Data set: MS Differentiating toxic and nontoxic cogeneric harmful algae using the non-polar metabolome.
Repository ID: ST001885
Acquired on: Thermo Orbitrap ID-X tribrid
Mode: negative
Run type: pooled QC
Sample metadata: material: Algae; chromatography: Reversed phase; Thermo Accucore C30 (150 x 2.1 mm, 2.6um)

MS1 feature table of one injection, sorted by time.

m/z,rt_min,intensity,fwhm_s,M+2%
921.525,2.39,7.3e5,4,-
553.412,2.39,7.3e5,4,-
639.484,2.39,7.2e5,6,-
625.468,2.39,7.1e5,6,-
479.411,2.39,6.9e5,4,-
463.380,2.39,6.9e5,3,-
579.462,2.39,6.5e5,6,-
497.349,2.39,6.1e5,3,-
513.417,2.39,6.0e5,5,-
621.473,2.39,6.0e5,5,-
665.500,2.39,6.0e5,6,-
443.302,2.39,5.7e5,2,-
637.505,2.39,5.5e5,5,-
555.426,2.39,5.4e5,5,-
524.405,2.39,5.1e5,3,-
765.446,2.39,5.0e5,3,-
611.489,2.39,4.9e5,6,-
890.503,2.39,4.7e5,4,-
327.290,2.39,4.5e5,3,-
849.501,2.39,4.5e5,7,-
173.435,2.39,4.3e5,7,-
681.494,2.39,4.3e5,6,-
695.510,2.39,4.3e5,10,-
541.449,2.39,4.2e5,7,-
495.370,2.39,4.2e5,4,-
551.469,2.39,4.2e5,4,-
683.510,2.39,3.7e5,7,-
751.536,2.39,3.6e5,7,-
609.437,2.39,3.6e5,6,-
663.484,2.39,3.5e5,6,-
951.493,2.39,3.5e5,4,-
786.428,2.39,3.5e5,3,-
549.454,2.39,3.5e5,17,-
767.440,2.39,3.3e5,8,-
643.338,2.39,3.2e5,3,-
753.552,2.39,2.9e5,7,-
707.510,2.39,2.8e5,9,-
711.542,2.39,2.7e5,7,-
701.428,2.39,2.5e5,7,-
781.547,2.39,2.4e5,7,-
641.500,2.39,2.4e5,9,-
781.478,2.39,2.4e5,3,-
721.526,2.39,2.3e5,12,-
767.568,2.39,2.3e5,8,-
512.441,2.39,2.2e5,6,-
793.547,2.39,2.2e5,7,-
398.328,2.39,2.0e5,5,-
565.410,2.39,2.0e5,5,-
598.476,2.39,1.8e5,3,-
605.478,2.39,1.8e5,10,-
793.584,2.39,1.7e5,3,-
939.536,2.40,7.9e5,3,-
523.402,2.40,7.8e5,4,-
455.302,2.40,7.4e5,3,-
444.333,2.40,7.3e5,7,-
623.489,2.40,7.3e5,12,-
507.406,2.40,7.1e5,6,-
566.328,2.40,7.0e5,3,-
497.386,2.40,6.8e5,4,-
583.457,2.40,6.7e5,6,-
757.420,2.40,6.6e5,3,-
826.445,2.40,6.6e5,3,-
611.452,2.40,6.5e5,4,-
623.452,2.40,6.4e5,4,-
569.442,2.40,6.0e5,9,-
430.196,2.40,6.0e5,3,-
521.422,2.40,5.9e5,5,-
297.244,2.40,5.9e5,4,-
481.300,2.40,5.6e5,2,-
527.396,2.40,5.1e5,3,-
653.500,2.40,5.0e5,6,-
809.506,2.40,5.0e5,3,-
651.484,2.40,4.9e5,6,-
579.426,2.40,4.8e5,4,-
697.526,2.40,4.6e5,6,-
509.362,2.40,4.6e5,2,-
479.375,2.40,4.4e5,7,-
607.458,2.40,4.3e5,6,-
607.494,2.40,4.3e5,17,-
805.488,2.40,4.3e5,3,-
493.427,2.40,4.2e5,2,-
455.338,2.40,4.2e5,4,-
787.427,2.40,4.2e5,3,-
709.526,2.40,3.8e5,6,-
653.463,2.40,3.8e5,21,-
881.450,2.40,3.8e5,3,-
577.447,2.40,3.7e5,4,-
723.542,2.40,3.7e5,5,-
649.505,2.40,3.6e5,5,-
909.525,2.40,3.6e5,3,-
787.477,2.40,3.6e5,6,-
785.426,2.40,3.4e5,4,-
759.451,2.40,3.3e5,5,-
737.557,2.40,3.2e5,7,-
585.364,2.40,3.2e5,3,-
285.244,2.40,3.1e5,3,-
784.427,2.40,3.1e5,3,-
525.454,2.40,3.1e5,4,-
781.430,2.40,3.1e5,4,-
427.201,2.40,3.0e5,4,-
721.562,2.40,3.0e5,7,-
655.479,2.40,3.0e5,9,-
669.495,2.40,3.0e5,6,-
843.428,2.40,2.9e5,5,-
697.490,2.40,2.9e5,12,-
553.389,2.40,2.7e5,3,-
725.521,2.40,2.7e5,5,-
856.579,2.40,2.7e5,3,-
863.436,2.40,2.7e5,7,-
549.417,2.40,2.7e5,7,-
779.462,2.40,2.7e5,7,-
533.422,2.40,2.6e5,4,-
653.536,2.40,2.6e5,7,-
679.479,2.40,2.5e5,12,-
765.589,2.40,2.5e5,6,-
1013.932,2.40,2.4e5,6,-
861.420,2.40,2.4e5,8,-
905.494,2.40,2.4e5,3,-
847.487,2.40,2.3e5,3,-
853.543,2.40,2.3e5,7,-
753.516,2.40,2.1e5,4,-
649.468,2.40,2.1e5,6,-
529.368,2.40,2.1e5,6,-
655.515,2.40,2.0e5,9,-
691.515,2.40,2.0e5,6,-
779.568,2.40,1.9e5,17,-
826.533,2.40,1.8e5,7,-
619.458,2.40,1.8e5,4,-
1061.570,2.40,1.4e5,4,-
441.359,2.41,7.9e5,6,-
353.306,2.41,6.9e5,3,-
707.420,2.41,6.2e5,4,-
637.468,2.41,6.2e5,6,-
467.411,2.41,6.2e5,9,-
481.427,2.41,4.7e5,5,-
457.333,2.41,4.2e5,2,-
709.489,2.41,3.6e5,4,-
563.431,2.41,3.1e5,4,-
591.462,2.41,3.1e5,6,-
675.425,2.41,2.9e5,3,-
669.354,2.41,2.7e5,3,-
723.505,2.41,2.5e5,12,-
367.321,2.41,2.4e5,2,-
677.500,2.41,1.8e5,8,-
524.360,2.41,1.7e5,5,-
771.469,2.41,1.6e5,4,-
1724.019,2.42,7.6e5,4,57
679.515,2.42,5.0e5,7,-
918.526,2.42,4.9e5,2,-
481.333,2.42,4.6e5,2,-
597.473,2.42,4.6e5,6,-
625.504,2.42,4.2e5,6,-
399.312,2.42,3.7e5,4,-
397.296,2.42,3.4e5,3,-
635.489,2.42,3.3e5,7,-
627.484,2.42,3.0e5,6,-
728.451,2.42,2.9e5,3,-
737.521,2.42,2.9e5,6,-
255.233,2.42,2.6e5,3,-
739.573,2.42,2.1e5,9,-
749.557,2.42,2.1e5,6,-
652.524,2.42,1.8e5,4,-
581.405,2.42,1.8e5,5,-
705.531,2.42,1.6e5,8,-
897.503,2.42,1.6e5,5,-
590.369,2.42,8.1e5,3,-
685.435,2.42,7.4e5,5,-
593.478,2.42,7.1e5,13,-
897.566,2.42,4.9e5,3,-
397.369,2.42,4.9e5,3,-
714.462,2.42,4.7e5,3,-
681.531,2.42,4.0e5,14,-
593.442,2.42,3.4e5,11,-
817.487,2.42,3.3e5,2,-
707.546,2.42,3.3e5,8,-
596.461,2.42,3.3e5,7,-
456.414,2.42,2.9e5,3,-
584.461,2.42,2.8e5,7,-
401.291,2.42,2.7e5,6,-
944.542,2.42,2.6e5,2,-
638.508,2.42,2.5e5,7,-
635.506,2.42,2.3e5,2,-
608.461,2.42,2.2e5,2,-
809.579,2.42,2.2e5,12,-
735.542,2.42,2.1e5,7,-
341.269,2.42,2.1e5,4,-
725.557,2.42,2.1e5,9,-
739.537,2.42,2.0e5,18,-
552.392,2.42,1.9e5,3,-
583.494,2.42,1.9e5,7,-
692.552,2.43,7.6e5,3,-
159.975,2.43,7.2e5,7,-
899.585,2.43,6.8e5,4,-
391.262,2.43,5.8e5,4,-
501.315,2.43,5.8e5,4,-
883.590,2.43,3.8e5,4,-
1008.606,2.43,2.6e5,3,-
609.400,2.43,2.3e5,3,-
545.363,2.43,2.2e5,4,-
639.520,2.43,2.2e5,11,-
